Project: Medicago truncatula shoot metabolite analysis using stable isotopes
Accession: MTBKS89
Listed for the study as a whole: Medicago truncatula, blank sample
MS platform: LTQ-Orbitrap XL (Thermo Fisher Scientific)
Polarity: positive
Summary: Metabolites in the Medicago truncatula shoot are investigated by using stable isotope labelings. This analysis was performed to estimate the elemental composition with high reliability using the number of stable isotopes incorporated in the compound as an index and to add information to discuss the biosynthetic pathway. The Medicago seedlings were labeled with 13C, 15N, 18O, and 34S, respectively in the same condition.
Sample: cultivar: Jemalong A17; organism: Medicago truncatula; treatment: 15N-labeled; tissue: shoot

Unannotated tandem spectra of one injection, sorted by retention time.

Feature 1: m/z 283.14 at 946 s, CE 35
• 134.18,1
• 135.05,5
• 177.18,3
• 183.18,2
• 237.19,100
• 265.14,2

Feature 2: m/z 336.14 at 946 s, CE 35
• 139.15,7
• 157.04,100
• 273.17,2
• 290.12,1
• 291.15,1
• 300.97,76
• 317.66,4
• 318.52,26
• 327.09,2

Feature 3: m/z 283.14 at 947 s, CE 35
• 135.14,6
• 177.09,3
• 183.15,1
• 237.18,100
• 265.11,1

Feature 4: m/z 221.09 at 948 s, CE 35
• 175.47,11
• 176.08,100
• 186.05,1
• 204.12,9
• 205.17,3

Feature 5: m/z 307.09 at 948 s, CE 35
• 175.17,2
• 203.12,2
• 245.13,5
• 261.07,16
• 271.24,2
• 289.16,100

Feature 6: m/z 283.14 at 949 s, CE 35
• 135.00,6
• 177.19,3
• 237.15,100

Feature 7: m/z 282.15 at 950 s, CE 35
• 107.06,1
• 134.08,6
• 135.06,2
• 175.95,2
• 177.06,2
• 235.37,9
• 236.23,100
• 237.21,7
• 264.13,1

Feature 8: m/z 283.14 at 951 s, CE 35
• 135.08,6
• 149.14,1
• 177.12,3
• 236.19,4
• 237.18,100
• 265.13,1

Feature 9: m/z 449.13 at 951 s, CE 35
• 143.07,100
• 163.02,2
• 171.01,1
• 271.11,2
• 289.11,1
• 306.96,2
• 315.35,1
• 319.09,1
• 327.25,2
• 403.07,2
• 405.16,4
• 412.85,1
• 430.39,2
• 431.14,12

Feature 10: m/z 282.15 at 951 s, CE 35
• 107.12,1
• 134.10,6
• 135.08,2
• 176.01,2
• 177.07,2
• 235.28,6
• 236.19,100
• 237.21,11

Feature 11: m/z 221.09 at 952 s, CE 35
• 176.01,100
• 204.10,6
• 205.20,2

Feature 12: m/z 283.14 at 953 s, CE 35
• 135.06,5
• 137.17,1
• 149.15,1
• 177.02,3
• 236.55,8
• 237.21,100
• 265.18,1

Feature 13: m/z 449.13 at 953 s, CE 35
• 143.00,100
• 145.04,1
• 163.00,3
• 271.05,1
• 273.16,1
• 289.16,1
• 306.99,2
• 315.25,1
• 319.20,2
• 327.22,2
• 387.24,2
• 403.14,3
• 405.23,4
• 412.72,1
• 413.37,2
• 431.21,10
• 440.02,2

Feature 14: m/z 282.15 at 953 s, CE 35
• 134.08,6
• 135.07,3
• 148.11,1
• 176.10,3
• 177.07,1
• 211.14,1
• 235.38,7
• 236.23,100
• 237.24,10
• 264.19,2

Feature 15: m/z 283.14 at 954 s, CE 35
• 107.12,1
• 135.09,5
• 177.10,4
• 237.14,100
• 265.14,3

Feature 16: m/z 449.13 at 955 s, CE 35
• 142.98,100
• 145.02,2
• 163.04,1
• 255.10,1
• 273.23,1
• 289.15,1
• 301.06,1
• 305.09,1
• 307.09,1
• 315.31,1
• 319.27,2
• 327.23,3
• 347.06,1
• 403.11,4
• 405.30,5
• 413.07,2
• 430.49,3
• 431.21,11

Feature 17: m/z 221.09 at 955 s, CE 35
• 176.06,100
• 204.13,8
• 205.20,2

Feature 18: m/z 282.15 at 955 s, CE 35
• 134.01,14
• 135.02,3
• 176.13,3
• 177.06,2
• 210.25,2
• 211.18,3
• 235.30,8
• 236.19,100
• 237.21,8
• 239.22,1
• 252.46,1
• 264.24,4
• 265.16,1
• 267.19,2

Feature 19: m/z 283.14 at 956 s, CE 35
• 134.19,3
• 135.18,6
• 177.13,3
• 237.16,100
• 265.15,9

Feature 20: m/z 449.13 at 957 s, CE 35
• 143.08,100
• 163.10,3
• 177.16,4
• 255.26,6
• 273.13,7
• 300.39,3
• 301.32,4
• 318.24,4
• 319.23,10
• 327.27,5
• 387.31,4
• 389.06,3
• 403.28,6
• 404.53,6
• 405.36,14
• 430.45,7
• 431.20,27
• 432.06,4

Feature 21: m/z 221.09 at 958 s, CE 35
• 174.14,5
• 175.14,100
• 176.18,24
• 202.08,30
• 203.11,38
• 204.08,8

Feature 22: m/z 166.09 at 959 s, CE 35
• 120.07,100
• 124.00,2
• 147.99,2
• 149.11,4

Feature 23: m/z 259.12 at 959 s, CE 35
• 129.02,3
• 146.93,4
• 185.10,4
• 186.61,2
• 197.19,4
• 199.06,3
• 203.16,100
• 213.02,5
• 214.97,29
• 216.11,3
• 217.38,4
• 218.13,3
• 227.61,3
• 231.03,12
• 241.09,34
• 242.29,6
• 245.42,3
• 250.34,5

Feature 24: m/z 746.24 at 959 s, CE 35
• 261.08,100
• 287.17,6
• 311.19,7
• 371.00,14
• 379.06,3
• 389.13,4
• 396.84,5
• 406.73,10
• 414.85,8
• 416.82,6
• 450.89,11
• 517.07,4
• 562.88,5
• 580.82,8
• 674.62,6
• 710.59,14
• 727.56,4
• 728.31,3

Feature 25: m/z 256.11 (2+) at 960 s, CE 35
• 200.20,22
• 219.17,2
• 228.22,100
• 229.16,3
• 237.24,3
• 238.07,3
• 239.08,2
• 335.05,8
• 336.13,1
• 338.83,2
• 394.75,8
• 395.86,1

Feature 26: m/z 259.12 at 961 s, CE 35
• 101.02,2
• 143.08,5
• 169.08,3
• 185.14,2
• 197.18,3
• 199.06,2
• 203.10,100
• 203.88,2
• 213.21,3
• 215.08,14
• 217.13,2
• 218.08,4
• 227.19,2
• 230.96,14
• 241.14,16
• 242.16,8
• 245.15,1
• 259.03,2

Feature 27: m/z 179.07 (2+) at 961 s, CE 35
• 63.03,1
• 79.08,2
• 81.17,1
• 107.09,10
• 113.05,2
• 117.12,2
• 130.54,4
• 133.05,6
• 137.16,2
• 139.29,3
• 147.06,2
• 151.11,13
• 158.51,100
• 159.49,2
• 161.06,23
• 162.11,2
• 167.24,67
• 218.94,2

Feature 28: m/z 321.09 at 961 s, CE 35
• 145.07,3
• 159.11,2
• 205.03,41
• 218.99,2
• 265.04,100
• 275.16,4
• 292.82,2
• 303.20,7

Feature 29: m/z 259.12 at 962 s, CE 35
• 147.05,12
• 201.49,8
• 202.36,21
• 203.20,100
• 212.07,10
• 213.13,12
• 214.12,12
• 215.15,12
• 217.19,11
• 218.11,9
• 229.57,44
• 230.24,45
• 231.18,11
• 240.23,18
• 241.03,32
• 242.06,19
• 243.20,10
• 251.24,8

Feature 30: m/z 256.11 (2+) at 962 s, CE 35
• 200.11,18
• 219.06,1
• 228.12,100
• 335.05,9
• 338.96,2
• 394.17,2
• 394.88,8

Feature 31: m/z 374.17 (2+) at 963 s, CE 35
• 200.16,8
• 228.12,20
• 256.08,100
• 257.21,1
• 335.04,4
• 346.08,4
• 394.93,2

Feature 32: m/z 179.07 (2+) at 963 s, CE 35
• 63.02,2
• 79.03,3
• 81.01,3
• 107.10,10
• 112.97,4
• 117.05,3
• 130.60,5
• 133.04,10
• 137.17,4
• 139.29,2
• 147.16,3
• 151.03,16
• 158.49,100
• 159.69,2
• 161.04,30
• 162.09,3
• 167.25,64
• 218.99,2

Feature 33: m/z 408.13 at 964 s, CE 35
• 129.99,2
• 132.15,1
• 160.07,33
• 161.13,5
• 288.30,3
• 322.25,22
• 323.23,5
• 364.21,100
• 365.22,24
• 388.50,1
• 389.24,7
• 390.22,6
• 391.21,3

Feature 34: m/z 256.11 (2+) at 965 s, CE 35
• 191.23,1
• 200.10,18
• 228.13,100
• 238.26,1
• 241.09,1
• 335.17,11
• 338.88,2
• 394.13,2
• 394.85,9

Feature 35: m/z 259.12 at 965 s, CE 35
• 101.09,5
• 112.90,5
• 143.05,5
• 147.07,6
• 158.16,5
• 187.17,8
• 197.01,8
• 199.16,13
• 200.26,6
• 203.14,100
• 213.04,7
• 215.10,7
• 230.51,10
• 231.19,7
• 241.17,65
• 242.30,35
• 245.24,6
• 259.12,7

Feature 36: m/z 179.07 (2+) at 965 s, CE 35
• 62.94,5
• 79.04,5
• 80.98,3
• 107.11,18
• 112.97,6
• 117.06,6
• 130.61,5
• 132.99,16
• 134.95,5
• 137.09,8
• 147.12,5
• 151.11,28
• 158.46,100
• 161.08,47
• 162.09,5
• 167.24,71
• 179.01,4
• 218.88,4

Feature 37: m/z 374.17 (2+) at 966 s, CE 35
• 200.13,5
• 212.13,8
• 228.14,18
• 256.06,100
• 256.76,6
• 258.01,1
• 289.23,2
• 324.06,1
• 328.13,2
• 329.09,2
• 330.16,2
• 335.10,3
• 338.31,2
• 346.04,7
• 356.02,8
• 357.31,2
• 364.99,6
• 394.66,1

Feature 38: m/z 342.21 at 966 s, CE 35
• 135.04,100
• 136.12,4
• 167.05,5
• 284.94,3
• 285.97,3
• 295.16,5
• 296.18,4
• 297.19,6
• 300.82,2
• 305.16,2
• 311.16,3
• 312.94,4
• 313.95,3
• 323.12,11
• 324.19,7
• 325.17,8
• 331.77,2
• 333.01,2

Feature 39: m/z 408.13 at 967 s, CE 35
• 130.12,1
• 142.09,2
• 160.09,28
• 322.21,20
• 364.25,100
• 390.18,16

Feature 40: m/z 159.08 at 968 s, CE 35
• 71.07,2
• 96.99,8
• 99.05,7
• 113.02,100
• 115.01,2
• 117.05,4
• 117.94,1
• 130.46,1
• 131.08,2
• 138.27,1
• 140.94,90
• 142.07,2

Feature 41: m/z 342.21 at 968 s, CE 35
• 117.06,2
• 135.01,100
• 136.11,2
• 295.24,2
• 295.95,2
• 296.95,4
• 323.17,2
• 324.21,3
• 325.09,2

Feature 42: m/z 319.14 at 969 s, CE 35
• 157.14,100
• 185.17,7
• 199.11,3
• 203.20,1
• 229.24,2
• 247.83,4
• 259.38,1
• 261.30,2
• 269.53,2
• 273.07,6
• 276.36,1
• 283.12,5
• 288.15,1
• 290.28,1
• 300.33,3
• 301.08,15
• 303.29,3
• 319.29,4

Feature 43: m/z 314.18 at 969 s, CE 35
• 117.10,2
• 135.03,100
• 281.19,3
• 282.26,2
• 295.35,2
• 296.60,37

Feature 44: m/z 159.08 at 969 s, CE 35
• 71.07,2
• 96.94,7
• 98.99,7
• 113.01,100
• 115.00,2
• 117.08,4
• 118.02,1
• 131.10,2
• 140.98,94
• 142.10,2

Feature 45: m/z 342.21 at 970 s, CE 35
• 117.10,2
• 135.06,100
• 136.07,3
• 296.60,3
• 323.23,2
• 324.24,2
• 325.10,1
• 333.06,1

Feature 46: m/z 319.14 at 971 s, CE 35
• 157.13,100
• 185.14,8
• 199.22,1
• 210.43,1
• 229.32,1
• 248.06,2
• 269.08,1
• 300.29,1
• 301.30,3

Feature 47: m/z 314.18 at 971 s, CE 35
• 117.10,2
• 135.06,100
• 295.31,2
• 296.67,34

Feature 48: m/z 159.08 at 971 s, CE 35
• 71.08,3
• 96.93,5
• 98.94,7
• 113.01,100
• 114.94,1
• 117.06,3
• 131.11,1
• 140.99,91

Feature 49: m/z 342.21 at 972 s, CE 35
• 117.20,2
• 135.11,100
• 136.16,4
• 296.57,3
• 297.42,1
• 323.44,1

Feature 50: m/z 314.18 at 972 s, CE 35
• 117.08,2
• 135.06,100
• 295.98,6
• 296.77,29

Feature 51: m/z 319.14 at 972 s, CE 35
• 157.09,100
• 185.03,5
• 199.04,1
• 228.88,2
• 301.33,1
• 303.34,1
• 318.79,2

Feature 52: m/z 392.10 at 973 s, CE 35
• 126.10,5
• 127.09,3
• 144.02,100
• 145.03,44
• 306.15,32
• 307.13,46
• 348.26,10
• 349.20,13
• 374.20,4
• 375.26,11

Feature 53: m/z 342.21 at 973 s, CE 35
• 135.03,100
• 136.14,7
• 295.93,1
• 296.86,3
• 324.19,1

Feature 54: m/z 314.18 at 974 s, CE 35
• 117.11,2
• 135.02,100
• 295.24,2
• 296.02,4
• 296.70,30

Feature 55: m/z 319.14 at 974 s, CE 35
• 157.07,100
• 185.16,5
• 199.19,1
• 229.08,2
• 301.14,2
• 319.24,2

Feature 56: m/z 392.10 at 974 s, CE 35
• 126.04,4
• 127.03,2
• 143.99,100
• 145.05,42
• 306.16,34
• 307.23,44
• 348.18,11
• 349.24,15
• 374.24,5
• 375.17,11

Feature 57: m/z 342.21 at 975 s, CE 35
• 117.16,2
• 135.03,100
• 136.07,2
• 296.81,2

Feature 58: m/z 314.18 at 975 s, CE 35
• 117.05,2
• 135.07,100
• 295.57,3
• 296.68,34

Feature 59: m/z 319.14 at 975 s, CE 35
• 157.09,100
• 185.04,9
• 192.10,1
• 199.15,1
• 203.38,2
• 217.19,1
• 229.19,1
• 269.19,1
• 291.13,1
• 301.12,4
• 309.61,1
• 319.22,2

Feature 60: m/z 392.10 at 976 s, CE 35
• 126.07,4
• 127.15,1
• 144.07,100
• 145.00,16
• 306.14,44
• 307.15,17
• 348.17,14
• 349.23,5
• 374.18,9
• 375.22,4

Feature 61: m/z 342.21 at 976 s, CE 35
• 117.13,3
• 135.07,100
• 136.12,3
• 296.34,1
• 297.13,2

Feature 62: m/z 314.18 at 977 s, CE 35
• 117.15,2
• 135.00,100
• 295.60,3
• 296.76,34

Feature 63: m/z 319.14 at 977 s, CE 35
• 157.08,100
• 185.11,4
• 257.67,1
• 273.28,2
• 275.21,2
• 301.18,6
• 302.22,3
• 309.63,2
• 319.31,1

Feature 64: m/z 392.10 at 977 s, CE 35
• 126.07,4
• 127.04,2
• 144.05,100
• 145.04,31
• 306.18,37
• 307.17,34
• 348.20,10
• 349.18,12
• 374.16,7
• 375.10,8

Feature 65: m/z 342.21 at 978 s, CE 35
• 117.07,3
• 135.04,100
• 136.11,4
• 296.25,1
• 296.90,3
• 323.23,2
• 325.19,3
• 333.15,1

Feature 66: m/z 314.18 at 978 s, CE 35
• 117.02,2
• 135.03,100
• 295.68,5
• 296.69,36

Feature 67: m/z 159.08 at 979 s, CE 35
• 71.06,2
• 96.98,3
• 98.99,1
• 113.03,100
• 116.95,3
• 141.02,88

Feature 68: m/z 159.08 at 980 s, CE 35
• 71.07,3
• 97.05,4
• 113.00,100
• 116.97,4
• 140.98,95

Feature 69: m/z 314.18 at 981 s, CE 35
• 117.10,2
• 135.03,100
• 249.00,2
• 268.10,2
• 269.18,2
• 272.52,1
• 286.20,1
• 295.20,2
• 295.86,4
• 296.66,40
• 304.65,1
• 305.40,2

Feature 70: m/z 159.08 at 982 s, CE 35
• 70.93,2
• 96.98,5
• 99.07,1
• 113.02,100
• 114.80,2
• 117.07,4
• 141.10,95
• 142.11,2

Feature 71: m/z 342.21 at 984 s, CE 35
• 117.08,4
• 135.04,100
• 162.54,5
• 163.17,11
• 180.00,9
• 265.07,3
• 279.24,3
• 284.38,2
• 295.14,4
• 296.22,2
• 297.18,10
• 301.32,3
• 305.70,3
• 307.05,6
• 323.22,15
• 324.28,10
• 325.16,14
• 331.82,2

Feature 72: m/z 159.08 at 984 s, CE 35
• 70.99,2
• 91.05,1
• 97.00,9
• 99.01,2
• 113.04,100
• 114.97,1
• 116.99,4
• 117.90,1
• 131.01,1
• 138.43,1
• 140.97,95
• 142.03,2
• 147.15,1

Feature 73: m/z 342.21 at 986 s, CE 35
• 117.09,5
• 135.06,100
• 162.45,3
• 163.14,8
• 180.12,7
• 265.22,4
• 281.35,3
• 295.16,8
• 296.30,6
• 297.19,14
• 298.26,3
• 306.32,3
• 307.17,6
• 323.21,28
• 324.22,31
• 325.15,21
• 331.98,5
• 333.18,5

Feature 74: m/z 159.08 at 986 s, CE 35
• 71.01,3
• 90.96,2
• 96.99,16
• 99.07,3
• 107.01,1
• 113.03,100
• 114.98,3
• 116.96,5
• 117.91,3
• 128.91,1
• 131.20,2
• 138.09,1
• 141.00,100
• 142.11,3
• 146.85,1
